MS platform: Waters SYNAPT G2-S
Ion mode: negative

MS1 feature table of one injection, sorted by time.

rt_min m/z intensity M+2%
8.72 131.035 1.6e2 -
8.72 813.376 1.2e2 -
8.72 217.855 1.1e2 -
8.74 434.243 1.3e2 -
8.75 136.050 7.6e1 -
8.77 168.989 9.6e1 -
8.77 500.181 9.2e1 -
8.77 151.016 8.2e1 -
8.82 173.956 1.3e2 -
8.82 955.447 1.2e2 -
8.82 409.266 9.0e1 -
8.83 283.230 1.3e2 -
8.85 353.199 1.9e2 -
8.85 114.934 1.4e2 -
8.87 415.270 2.0e2 -
8.87 134.893 1.8e2 -
8.92 447.132 1.1e2 -
8.92 499.173 9.0e1 -
8.95 572.295 1.9e2 -
8.97 209.027 2.3e2 -
8.97 265.148 1.4e2 -
8.97 415.272 1.2e2 -
9.00 248.960 1.9e2 -
9.02 383.282 1.6e2 -
9.02 228.979 1.4e2 -
9.03 379.270 1.8e2 -
9.03 274.885 9.1e1 -
9.05 218.998 1.5e2 -
9.07 194.904 1.8e2 -
9.07 122.036 8.2e1 -
9.09 596.297 2.4e2 -
9.10 826.556 1.3e2 -
9.12 184.097 9.4e1 -
9.14 157.053 1.3e2 -
9.14 213.015 9.8e1 -
9.18 813.370 9.1e1 -
9.20 173.956 1.7e2 -
9.20 356.159 1.4e2 -
9.22 344.156 1.7e2 -
9.27 103.014 2.3e2 -
9.27 794.411 2.2e2 -
9.27 209.031 2.1e2 -
9.27 181.022 1.7e2 -
9.27 157.011 1.1e2 -
9.27 397.229 9.4e1 -
9.29 124.051 2.1e2 -
9.29 191.950 1.5e2 -
9.29 507.278 1.0e2 -
9.30 178.051 2.1e2 -
9.30 572.294 2.0e2 -
9.30 256.848 1.2e2 -
9.32 248.958 2.2e2 -
9.32 222.944 1.5e2 -
9.32 255.232 1.3e2 -
9.32 195.039 1.3e2 -
9.34 274.886 2.1e2 -
9.34 194.974 7.7e1 -
9.37 209.028 2.1e2 -
9.37 148.052 1.6e2 -
9.37 792.395 1.5e2 -
9.37 423.170 1.5e2 -
9.37 826.562 1.3e2 -
9.38 837.587 1.7e2 -
9.40 377.245 2.0e2 -
9.40 116.025 1.3e2 -
9.42 379.271 1.9e2 -
9.42 321.042 1.5e2 -
9.42 409.243 1.5e2 -
9.42 122.036 1.3e2 -
9.43 172.064 1.6e2 -
9.43 438.958 1.5e2 -
9.43 180.956 1.4e2 -
9.43 214.858 1.3e2 -
9.45 222.942 1.8e2 -
9.45 174.079 1.7e2 -
9.47 272.821 1.7e2 -
9.47 213.014 1.6e2 -
9.49 172.097 1.1e2 -
9.49 378.012 1.0e2 -
9.50 230.978 1.7e2 -
9.50 426.837 9.4e1 -
9.55 551.248 1.9e2 -
9.57 571.297 1.6e2 -
9.57 180.974 1.5e2 -
9.58 433.193 1.1e2 -
9.60 471.332 1.6e2 -
9.60 822.568 1.5e2 -
9.60 501.224 1.4e2 -
9.60 144.044 7.9e1 -
9.62 866.503 1.7e2 -
9.62 423.171 1.4e2 -
9.63 299.260 1.8e2 -
9.65 193.088 1.9e2 -
9.65 218.984 1.2e2 -
9.65 101.933 1.1e2 -
9.67 206.965 1.6e2 -
9.67 232.975 1.6e2 -
9.67 148.051 1.5e2 -
9.67 172.099 1.3e2 -
9.67 172.062 1.2e2 -
